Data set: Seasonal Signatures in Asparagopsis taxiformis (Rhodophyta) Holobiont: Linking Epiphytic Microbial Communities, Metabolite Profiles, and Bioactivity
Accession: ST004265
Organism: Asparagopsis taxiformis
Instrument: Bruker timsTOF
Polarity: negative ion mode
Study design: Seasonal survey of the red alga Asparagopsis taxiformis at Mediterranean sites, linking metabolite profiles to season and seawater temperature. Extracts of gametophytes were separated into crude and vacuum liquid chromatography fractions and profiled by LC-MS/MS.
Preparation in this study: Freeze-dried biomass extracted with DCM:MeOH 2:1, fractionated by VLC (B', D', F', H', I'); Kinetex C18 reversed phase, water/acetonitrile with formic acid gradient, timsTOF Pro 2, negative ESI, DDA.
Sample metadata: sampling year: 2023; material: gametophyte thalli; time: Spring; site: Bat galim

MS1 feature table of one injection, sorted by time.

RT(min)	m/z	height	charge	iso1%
6.35	586.601	2.8e3	-	-
6.35	239.061	2.3e3	-	-
6.35	590.597	1.6e3	-	-
6.36	612.798	2.6e3	-	-
6.36	588.599	2.4e3	-	-
6.36	586.637	2.1e3	-	-
6.36	584.639	1.8e3	-	-
6.36	228.814	1.6e3	-	-
6.40	315.255	1.9e3	-	-
6.40	458.829	1.6e3	-	-
6.41	310.936	2.0e3	-	-
6.41	634.586	1.7e3	-	-
6.41	286.892	1.6e3	-	-
6.43	628.590	2.7e3	-	-
6.43	522.808	2.0e3	-	-
6.45	230.812	1.5e3	-	-
6.47	347.887	1.8e3	-	-
6.48	276.800	2.8e3	-	-
6.48	670.524	2.6e3	-	-
6.48	678.515	2.4e3	-	-
6.48	144.965	1.5e3	-	-
6.48	462.670	1.4e3	-	-
6.50	455.950	2.2e3	-	-
6.50	459.945	2.0e3	-	-
6.50	416.900	1.7e3	-	-
6.52	174.842	1.1e3	-	-
6.54	392.856	1.2e3	-	-
6.59	204.971	2.1e3	-	-
6.59	271.228	2.0e3	-	-
6.61	140.938	2.7e3	-	-
6.61	124.925	2.7e3	-	-
6.61	126.923	2.4e3	-	-
6.61	138.941	2.4e3	-	-
6.62	429.156	1.6e3	-	-
6.64	431.172	2.9e3	-	-
6.64	270.943	2.3e3	-	-
6.64	421.143	2.2e3	-	-
6.67	330.920	2.8e3	-	-
6.67	513.078	2.6e3	-	-
6.67	452.699	2.4e3	-	-
6.67	162.842	1.4e3	-	-
6.71	242.750	1.9e3	-	-
6.71	236.756	1.9e3	-	-
6.74	144.965	1.8e3	-	-
6.76	576.739	2.8e3	-	-
6.76	574.741	2.6e3	-	-
6.78	546.826	2.5e3	-	-
6.78	510.687	2.4e3	-	-
6.78	230.812	1.5e3	-	-
6.78	306.899	1.1e3	-	-
6.80	269.213	2.9e3	-	-
6.81	500.817	1.8e3	-	-
6.83	144.976	2.7e3	-	-
6.83	376.732	2.2e3	-	-
6.83	378.730	2.1e3	-	-
6.83	472.753	1.9e3	-	-
6.85	514.700	2.4e3	-	-
6.85	434.847	2.0e3	-	-
6.85	470.755	1.4e3	-	-
6.87	524.739	2.5e3	-	-
6.87	568.711	2.2e3	-	-
6.87	528.735	2.1e3	-	-
6.88	457.127	2.7e3	-	-
6.90	351.162	2.6e3	-	-
6.90	563.091	1.6e3	-	-
6.92	272.842	2.8e3	-	-
6.92	268.846	2.6e3	-	-
6.92	284.841	2.2e3	-	-
6.92	632.625	1.6e3	-	-
6.94	138.876	1.3e3	-	-
6.98	306.830	1.6e3	-	-
6.98	304.833	1.4e3	-	-
7.02	385.867	2.3e3	-	-
7.02	389.864	2.0e3	-	-
7.02	329.270	1.3e3	-	-
7.05	388.749	2.0e3	-	-
7.09	365.166	2.3e3	-	-
7.11	217.004	1.4e3	-	-
7.13	449.160	1.9e3	-	-
7.15	471.142	2.6e3	-	-
7.15	577.107	1.5e3	-	-
7.16	708.572	2.3e3	-	-
7.16	530.710	2.2e3	-	-
7.18	534.704	1.7e3	-	-
7.22	592.612	2.7e3	-	-
7.22	512.684	1.8e3	-	-
7.22	126.936	1.7e3	-	-
7.24	668.601	2.3e3	-	-
7.24	319.232	2.2e3	-	-
7.24	576.657	1.6e3	-	-
7.24	676.592	1.2e3	-	-
7.28	752.523	2.2e3	-	-
7.28	750.526	1.7e3	-	-
7.28	754.520	1.7e3	-	-
7.30	798.470	2.7e3	-	-
7.30	624.602	2.4e3	-	-
7.30	800.467	1.6e3	-	-
7.31	416.900	1.4e3	-	-
7.33	614.613	1.4e3	-	-
7.35	299.260	2.6e3	-	-
7.35	288.227	2.3e3	-	-
7.37	184.968	1.7e3	-	-
7.39	174.842	2.8e3	-	-
7.39	379.193	2.4e3	-	-
7.39	485.157	2.2e3	-	-
7.40	646.623	2.3e3	-	-
7.40	648.620	2.1e3	-	-
7.44	456.678	2.1e3	-	-
7.44	452.682	2.0e3	-	-
7.46	794.459	2.1e3	-	-
7.51	694.522	1.7e3	-	-
7.53	698.517	1.4e3	-	-
7.55	696.520	2.1e3	-	-
7.55	228.814	1.9e3	-	-
7.55	204.971	1.5e3	-	-
7.56	194.906	1.6e3	-	-
7.58	434.851	1.5e3	-	-
7.58	184.969	1.2e3	-	-
7.61	392.856	1.8e3	-	-
7.61	136.878	1.3e3	-	-
7.63	399.152	2.7e3	-	-
7.63	654.649	2.2e3	-	-
7.63	439.145	1.5e3	-	-
7.65	401.151	2.8e3	-	-
7.65	441.143	1.4e3	-	-
7.67	138.875	1.9e3	-	-
7.70	160.843	1.4e3	-	-
7.74	251.202	2.3e3	-	-
7.74	469.286	1.8e3	-	-
7.79	614.613	2.6e3	-	-
7.83	263.166	2.9e3	-	-
7.83	228.814	1.4e3	-	-
7.83	718.317	1.2e3	-	-
7.84	458.829	1.5e3	-	-
7.93	590.668	2.9e3	-	-
7.93	588.670	1.8e3	-	-
7.93	248.896	1.1e3	-	-
8.01	160.844	2.2e3	-	-
8.01	594.565	1.6e3	-	-
8.05	694.523	1.3e3	-	-
8.10	352.864	2.9e3	-	-
8.15	286.892	2.9e3	-	-
8.17	180.927	1.7e3	-	-
8.17	248.897	1.3e3	-	-
8.28	114.934	1.8e3	-	-
8.36	535.213	2.4e3	-	-
8.38	443.143	2.1e3	-	-
8.38	841.605	1.4e3	-	-
8.42	511.252	1.5e3	-	-
8.52	294.744	1.9e3	-	-
8.54	296.742	1.9e3	-	-
8.58	252.752	2.8e3	-	-
8.58	343.268	2.0e3	-	-
8.60	365.220	1.4e3	-	-
8.62	487.197	1.7e3	-	-
8.62	140.978	1.2e3	-	-
8.68	134.973	2.9e3	-	-
8.68	487.205	1.6e3	-	-
8.72	430.250	2.3e3	-	-
8.72	327.180	2.0e3	-	-
8.72	156.955	1.8e3	-	-
8.78	351.204	2.0e3	-	-
8.81	489.270	2.6e3	-	-
8.83	116.963	1.4e3	-	-
8.85	368.318	1.9e3	-	-
8.85	414.323	1.7e3	-	-
8.85	138.875	1.5e3	-	-
8.85	170.846	1.4e3	-	-
8.88	369.282	2.4e3	-	-
8.90	351.327	2.7e3	-	-
8.92	425.187	1.4e3	-	-
8.92	174.841	1.1e3	-	-
8.94	717.600	1.3e3	-	-
8.96	439.360	2.0e3	-	-
8.99	729.627	2.3e3	-	-
8.99	254.249	1.5e3	-	-
9.01	468.234	1.6e3	-	-
9.01	244.828	1.5e3	-	-
9.01	718.600	1.3e3	-	-
9.04	647.220	1.8e3	-	-
9.04	425.364	1.7e3	-	-
9.04	681.624	1.4e3	-	-
9.04	367.163	1.3e3	-	-
9.07	410.267	2.6e3	-	-
9.07	184.864	1.6e3	-	-
9.09	116.973	2.1e3	-	-
9.09	411.170	1.9e3	-	-
9.09	521.221	1.3e3	-	-
9.12	816.594	2.1e3	-	-
9.12	157.124	1.8e3	-	-
9.12	662.329	1.5e3	-	-
9.12	668.239	1.3e3	-	-
9.12	365.266	1.3e3	-	-
9.18	487.194	2.4e3	-	-
9.18	411.259	1.2e3	-	-
9.21	349.237	2.3e3	-	-
9.21	339.207	2.1e3	-	-
9.21	648.312	1.3e3	-	-
9.23	461.364	2.8e3	-	-
9.23	791.546	1.6e3	-	-
9.23	755.569	1.2e3	-	-
9.26	447.239	2.5e3	-	-
9.26	470.262	1.8e3	-	-
9.26	475.254	1.5e3	-	-
9.29	489.191	2.4e3	-	-
9.29	536.296	2.2e3	-	-
9.29	592.468	2.1e3	-	-
9.29	669.322	1.5e3	-	-
9.32	185.061	1.5e3	-	-
9.32	460.345	1.3e3	-	-
9.34	325.312	1.4e3	-	-
9.37	405.037	2.7e3	-	-
9.37	456.271	2.4e3	-	-
9.37	345.017	2.1e3	-	-
9.37	170.846	1.4e3	-	-
9.39	703.300	1.6e3	-	-
9.39	174.841	1.5e3	-	-
9.39	718.597	1.3e3	-	-
9.42	332.297	2.7e3	-	-
9.42	477.280	2.1e3	-	-
9.44	677.451	1.3e3	-	-
9.46	357.320	1.3e3	-	-
9.49	599.545	2.4e3	-	-
9.49	483.348	2.2e3	-	-
9.49	325.010	1.4e3	-	-
9.49	355.323	1.2e3	-	-
9.51	497.341	1.8e3	-	-
9.51	654.301	1.1e3	-	-
9.54	508.209	2.8e3	-	-
9.57	305.249	2.6e3	-	-
9.60	638.273	2.3e3	-	-
9.60	612.273	2.3e3	-	-
9.60	648.250	1.9e3	-	-
9.63	701.444	2.9e3	1	61
9.63	488.259	2.6e3	-	-
9.63	439.417	2.0e3	-	-
9.63	648.312	1.2e3	-	-
9.65	507.370	1.6e3	-	-
9.68	734.311	1.8e3	-	-
9.71	170.845	1.6e3	-	-
9.73	625.561	2.7e3	-	-
9.73	732.592	2.7e3	1	45
9.75	563.194	2.3e3	-	-
9.75	118.918	1.9e3	-	-
9.75	435.298	1.5e3	-	-
9.75	117.929	1.4e3	-	-
9.78	285.127	2.3e3	-	-
9.78	460.344	1.5e3	-	-
9.80	221.155	2.1e3	-	-
9.80	563.249	1.7e3	-	-
9.80	510.072	1.4e3	-	-
9.83	479.307	1.2e3	-	-
9.86	430.162	2.3e3	-	-
9.86	642.132	2.2e3	-	-
9.92	468.251	2.8e3	-	-
9.92	511.261	1.4e3	-	-
9.92	311.118	1.0e3	-	-
9.98	560.279	2.5e3	-	-
9.98	620.298	2.0e3	-	-
9.98	580.286	1.7e3	-	-
9.98	540.273	1.6e3	-	-
9.98	421.282	1.3e3	-	-
10.01	703.301	2.9e3	-	-
10.01	725.441	1.6e3	-	-
10.01	130.944	1.3e3	-	-
10.13	177.093	2.3e3	-	-
10.13	651.448	1.5e3	-	-
10.16	505.391	2.5e3	-	-
10.16	395.390	2.2e3	-	-
10.20	731.395	2.2e3	-	-
10.20	767.371	2.0e3	-	-
10.20	828.592	1.3e3	-	-
10.23	326.271	2.5e3	-	-
10.23	729.396	2.3e3	-	-
10.23	765.373	1.4e3	-	-
10.23	714.581	1.3e3	-	-
10.26	465.309	2.1e3	-	-
10.26	817.561	1.5e3	-	-
10.29	491.183	2.2e3	-	-
10.29	556.271	1.2e3	-	-
10.32	842.610	1.4e3	-	-
10.37	917.622	1.7e3	-	-
10.37	694.611	1.6e3	-	-
10.37	489.261	1.4e3	-	-
10.37	861.312	1.3e3	-	-
10.37	294.180	1.1e3	-	-
10.40	458.194	2.9e3	-	-
10.40	953.598	2.5e3	1	59
10.40	783.444	2.3e3	-	-
10.40	325.312	1.5e3	-	-
10.43	680.599	2.2e3	-	-
10.43	130.944	1.5e3	-	-
10.46	367.263	1.7e3	-	-
10.49	236.106	1.5e3	-	-
10.52	641.308	2.4e3	-	-
10.52	555.268	2.4e3	-	-
10.52	625.506	2.1e3	-	-
10.52	536.297	1.6e3	-	-
10.52	725.457	1.2e3	-	-
10.55	393.374	2.0e3	-	-
10.58	646.084	2.9e3	-	-
10.58	682.060	1.6e3	-	-
10.58	607.458	1.4e3	-	-
10.61	641.501	1.4e3	-	-
10.64	779.388	2.5e3	-	-
10.64	781.387	2.3e3	-	-
10.64	549.160	2.1e3	-	-
10.68	100.934	1.9e3	-	-
10.68	277.183	1.2e3	-	-
10.71	411.170	1.8e3	-	-
10.71	627.485	1.7e3	-	-
10.74	553.313	2.8e3	-	-
10.74	367.163	2.3e3	-	-
10.74	750.306	2.1e3	-	-
10.74	813.530	2.0e3	-	-
10.74	481.303	1.9e3	-	-
10.74	805.504	1.8e3	-	-
10.74	669.606	1.7e3	-	-
10.74	605.448	1.7e3	-	-
10.74	117.929	1.4e3	-	-
10.74	645.514	1.3e3	-	-
10.77	747.532	2.8e3	-	-
10.77	707.581	2.8e3	-	-
10.77	174.078	2.7e3	-	-
10.77	845.638	2.7e3	-	-
10.77	561.439	2.7e3	-	-
10.77	657.336	2.6e3	-	-
10.77	421.150	2.4e3	-	-
10.77	705.209	2.2e3	-	-
10.77	311.118	2.2e3	-	-
10.77	797.557	2.2e3	-	-
10.77	129.056	2.1e3	-	-
10.77	733.436	2.1e3	-	-
10.77	841.482	2.0e3	-	-
10.77	719.758	1.9e3	-	-
10.77	718.690	1.8e3	-	-
10.77	719.911	1.8e3	-	-
10.77	852.520	1.7e3	-	-
10.77	526.314	1.6e3	-	-
10.77	749.544	1.6e3	-	-
10.77	719.998	1.6e3	-	-
10.77	639.522	1.5e3	-	-
10.77	764.579	1.3e3	-	-
10.80	738.221	2.8e3	-	-
10.80	760.622	2.7e3	-	-
10.80	523.394	2.4e3	-	-
10.80	718.804	2.3e3	3	88
10.80	719.068	2.3e3	-	-
10.80	719.212	2.2e3	2	110
10.80	633.288	2.2e3	-	-
10.80	718.861	2.2e3	-	-
10.80	718.927	2.2e3	-	-
10.80	719.654	2.1e3	-	-
10.80	718.703	2.1e3	3	102
10.80	737.523	2.1e3	-	-
10.80	718.653	2.1e3	-	-
10.80	705.081	2.1e3	-	-
10.80	718.835	2.0e3	3	98
10.80	704.914	2.0e3	-	-
10.80	773.635	1.9e3	-	-
10.80	705.810	1.9e3	-	-
10.80	719.822	1.9e3	-	-
10.80	719.857	1.9e3	-	-
10.80	719.452	1.9e3	3	120
10.80	171.139	1.8e3	-	-
10.80	719.941	1.8e3	-	-
10.80	704.666	1.8e3	3	110
10.80	719.955	1.8e3	-	-
10.80	718.765	1.8e3	3	118
10.80	705.774	1.8e3	-	-
10.80	705.923	1.7e3	-	-
10.80	705.743	1.7e3	-	-
10.80	539.392	1.7e3	-	-
10.80	343.269	1.7e3	-	-
10.80	663.520	1.6e3	-	-
10.80	705.846	1.6e3	-	-
10.80	625.400	1.6e3	-	-
10.80	531.374	1.6e3	-	-
10.80	705.954	1.5e3	-	-
10.80	817.560	1.5e3	-	-
10.80	511.261	1.4e3	-	-
10.80	738.517	1.4e3	-	-
10.80	878.539	1.4e3	-	-
10.83	765.557	2.8e3	1	59
10.83	740.220	2.6e3	-	-
10.83	714.582	2.3e3	-	-
10.83	718.907	2.3e3	-	-
10.83	718.939	2.2e3	-	-
10.83	718.961	2.2e3	-	-
10.83	718.998	2.0e3	2	107
10.83	719.078	2.0e3	-	-
10.83	705.687	2.0e3	-	-
10.83	704.974	1.9e3	2	110
10.83	719.877	1.9e3	-	-
10.83	757.526	1.9e3	-	-
10.83	842.483	1.9e3	-	-
10.83	718.724	1.9e3	-	-
10.83	705.136	1.9e3	2	99
10.83	705.102	1.9e3	-	-
10.83	704.832	1.8e3	3	102
